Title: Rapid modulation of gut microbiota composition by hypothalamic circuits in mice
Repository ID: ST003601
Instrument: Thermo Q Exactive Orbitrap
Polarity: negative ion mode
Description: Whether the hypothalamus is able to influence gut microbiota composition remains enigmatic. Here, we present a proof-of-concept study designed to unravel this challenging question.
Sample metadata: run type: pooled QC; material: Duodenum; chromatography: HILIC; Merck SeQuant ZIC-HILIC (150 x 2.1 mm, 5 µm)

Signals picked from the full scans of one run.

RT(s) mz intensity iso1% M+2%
228 186.0418 6.5e4 - -
228 120.0215 5.0e4 - -
228 153.0316 4.9e4 - -
228 163.0160 3.3e4 - -
228 151.0272 3.3e4 - -
231 142.0520 2.1e5 - -
231 183.0554 6.4e4 - -
231 136.0527 4.4e4 - -
231 132.9246 3.0e4 - -
234 393.0646 9.6e4 - -
234 168.9904 3.9e4 - -
234 134.0373 3.7e4 - -
234 136.0164 3.2e4 - -
238 147.0309 4.8e5 - -
238 182.9822 3.7e5 - -
238 397.0966 1.3e5 - -
238 647.3440 8.8e4 - -
238 498.2302 7.2e4 - -
238 182.9247 5.3e4 - -
238 497.9967 4.7e4 - -
238 142.9992 4.1e4 - -
241 258.9914 3.7e5 - -
241 498.3388 1.9e5 - -
241 349.1506 1.1e5 - -
241 306.1017 9.5e4 - -
241 334.0966 6.9e4 - -
241 249.0551 5.6e4 - -
241 180.9904 2.7e4 - -
241 70.9484 2.1e4 - -
244 182.9812 2.8e5 - -
244 194.9976 2.3e5 - -
244 201.0234 1.4e5 - -
244 479.1489 1.3e5 - -
244 498.3494 1.1e5 - -
244 543.2784 6.7e4 - -
244 498.5860 5.8e4 - -
244 151.9998 5.4e4 - -
244 313.0863 5.2e4 - -
244 88.0045 5.2e4 - -
244 277.5073 4.5e4 - -
244 91.0219 2.9e4 - -
247 221.0129 2.7e5 - -
247 499.3307 1.4e5 - -
247 80.9656 1.2e5 - -
247 176.0571 1.1e5 - -
247 507.2224 1.0e5 - -
247 187.0428 7.2e4 - -
247 482.2564 2.8e4 - -
250 329.0305 1.5e5 - -
250 91.9907 1.4e5 - -
250 183.0015 8.7e4 - -
250 182.9223 7.2e4 - -
250 218.9973 6.6e4 - -
250 79.9562 3.7e4 - -
254 209.0672 1.1e5 - -
254 494.3120 8.3e4 - -
254 872.4720 6.7e4 - -
254 373.1731 6.0e4 - -
254 179.0358 5.6e4 - -
257 484.2734 2.7e5 31 -
257 226.0031 2.0e5 - -
257 394.1543 1.6e5 - -
257 259.0930 1.4e5 - -
257 173.0575 1.1e5 - -
257 322.1333 3.4e4 - -
260 128.0704 1.8e5 - -
260 716.3818 1.7e5 - -
260 137.0379 1.5e5 - -
260 730.3599 9.9e4 - -
260 303.0179 8.0e4 - -
260 758.3935 5.3e4 - -
260 229.0130 4.9e4 - -
260 237.0441 3.8e4 - -
264 312.0949 8.7e5 11 -
264 163.0081 1.3e5 - -
264 280.0783 1.0e5 - -
264 527.2673 7.5e4 - -
267 556.3320 4.6e5 27 -
267 217.0834 3.9e5 - -
267 182.9980 3.0e5 - -
267 510.2528 2.6e5 45 -
267 218.0673 2.3e5 - -
267 769.5055 1.2e5 45 -
267 478.2119 1.1e5 - -
267 545.2779 7.3e4 - -
267 206.9971 5.6e4 - -
267 378.1597 5.2e4 - -
267 253.0599 3.2e4 - -
270 182.9827 3.4e5 - -
270 528.2628 3.2e5 22 -
270 329.1029 2.0e5 18 -
270 771.5210 1.4e5 50 -
270 91.9916 1.0e5 - -
270 251.0595 9.7e4 - -
270 130.0523 9.7e4 - -
270 371.1941 7.7e4 - -
270 186.0781 6.5e4 - -
270 376.1439 5.8e4 - -
270 181.0186 5.7e4 - -
270 115.0413 4.0e4 - -
270 335.1353 3.7e4 - -
270 129.0318 3.2e4 - -
273 773.5367 6.2e5 51 -
273 171.0089 5.1e5 - -
273 775.5511 3.2e5 57 -
273 288.1199 2.2e5 - -
273 225.0634 1.8e5 - -
273 173.0058 1.6e5 - -
273 282.0666 1.2e5 - -
273 270.1454 1.0e5 - -
273 229.0097 8.6e4 - -
273 439.1609 7.8e4 - -
273 191.0027 7.7e4 - -
273 112.9823 7.0e4 - -
273 92.0258 6.9e4 - -
273 220.9766 6.2e4 - -
273 203.0199 5.3e4 - -
273 416.1927 4.0e4 - -
273 228.9013 4.0e4 - -
273 274.0232 3.9e4 - -
273 487.2370 3.5e4 - -
273 531.2624 3.5e4 - -
273 262.9752 2.6e4 - -
273 116.0366 2.6e4 - -
276 337.0388 2.1e5 - -
276 90.9814 1.5e5 - -
276 156.0313 1.3e5 - -
276 330.0242 1.0e5 - -
276 241.0472 8.4e4 - -
276 761.5369 7.0e4 60 -
276 351.1158 6.8e4 - -
276 401.1453 5.9e4 - -
276 184.9852 4.4e4 - -
276 309.1014 2.8e4 - -
280 263.0381 6.3e5 - -
280 113.0257 2.9e5 - -
280 71.0139 2.6e5 - -
280 276.9886 2.3e5 - -
280 296.0809 2.3e5 - -
280 180.9822 1.7e5 - -
280 183.0050 1.4e5 - -
280 278.9856 1.3e5 - -
280 226.0359 9.0e4 - -
280 385.2094 7.8e4 - -
280 109.0420 6.3e4 - -
280 396.0908 4.9e4 - -
280 324.0966 4.7e4 - -
280 339.2008 4.6e4 - -
280 290.0813 4.5e4 - -
280 162.0320 4.0e4 - -
283 131.0362 7.3e5 - -
283 119.0362 7.2e5 5 -
283 239.0774 4.8e5 - -
283 533.1655 2.7e5 29 -
283 186.0262 1.9e5 - -
283 161.0466 1.0e5 - -
283 133.0519 1.0e5 - -
283 101.0255 9.6e4 - -
283 140.0366 8.9e4 - -
283 499.2729 8.5e4 - -
283 204.0885 8.2e4 - -
283 140.9874 6.0e4 - -
283 159.0674 5.5e4 - -
283 240.0645 4.6e4 - -
286 291.0832 5.7e5 14 -
286 134.8959 3.2e5 - -
286 130.9312 1.8e5 - -
286 182.0467 1.8e5 - -
286 163.0623 1.7e5 - -
286 347.1351 1.5e5 - -
286 308.0730 1.3e5 - -
286 132.0315 1.0e5 - -
286 150.0362 1.0e5 - -
286 265.0825 9.7e4 - -
286 136.8928 9.4e4 - -
286 138.0320 7.3e4 - -
286 114.9911 7.0e4 - -
286 172.0275 6.7e4 - -
286 430.2087 6.5e4 - -
286 114.0209 5.4e4 - -
286 140.0114 5.4e4 - -
286 94.9726 5.2e4 - -
286 85.0048 4.8e4 - -
286 237.0619 4.7e4 - -
286 166.0519 4.2e4 - -
286 142.9302 3.8e4 - -
289 132.9930 7.4e5 - -
289 250.0680 6.1e5 - -
289 87.0093 5.1e5 - -
289 103.0047 4.4e5 - -
289 182.9975 3.2e5 - -
289 83.0255 2.8e5 - -
289 169.0516 2.7e5 - -
289 281.0545 2.4e5 - -
289 702.3668 2.1e5 - -
289 96.0100 2.1e5 - -
289 223.0498 2.0e5 - -
289 245.0778 2.0e5 - -
289 236.0604 1.4e5 - -
289 243.9923 1.3e5 - -
